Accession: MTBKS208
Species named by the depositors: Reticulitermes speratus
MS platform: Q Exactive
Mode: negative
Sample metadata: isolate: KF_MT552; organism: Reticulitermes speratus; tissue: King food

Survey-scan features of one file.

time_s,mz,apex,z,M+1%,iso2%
1114,604.151,6.2e4,-,-,-
1116,480.310,9.6e4,1,24,-
1122,352.854,6.2e5,1,7,-
1122,469.782,2.3e5,-,-,-
1122,511.793,1.7e5,1,25,-
1122,366.906,1.4e5,1,13,-
1122,350.859,7.8e4,-,-,-
1122,465.787,7.6e4,-,-,-
1126,341.049,1.1e5,-,-,-
1130,256.955,3.9e5,-,-,-
1132,275.906,7.3e4,-,-,-
1135,365.884,1.4e5,1,10,-
1142,307.856,7.0e4,-,-,-
1142,469.782,6.8e4,-,-,-
1146,511.793,1.5e5,-,-,-
1146,270.971,1.0e5,-,-,-
1146,507.796,7.1e4,-,-,-
1146,253.919,7.0e4,-,-,-
1146,232.931,6.1e4,-,-,-
1152,323.900,1.2e5,-,-,-
1185,313.239,7.7e4,1,21,-
1193,469.782,9.2e4,-,-,-
1199,500.209,7.1e4,1,25,-
1201,500.785,1.2e6,-,-,-
1201,511.793,1.1e6,1,19,-
1201,352.854,1.1e6,1,7,-
1201,469.781,1.0e6,-,-,-
1201,348.859,8.0e5,-,-,-
1201,660.711,6.6e5,-,-,-
1201,656.716,6.4e5,-,-,-
1201,529.803,5.3e5,-,-,-
1201,539.788,2.4e5,-,-,-
1201,507.798,2.0e5,1,32,100
1201,498.789,1.9e5,-,-,-
1201,366.906,1.8e5,-,-,-
1201,350.858,1.7e5,-,-,-
1201,465.787,1.5e5,-,-,-
1201,285.909,1.3e5,-,-,-
1201,390.871,1.2e5,-,-,-
1201,525.809,1.1e5,-,-,-
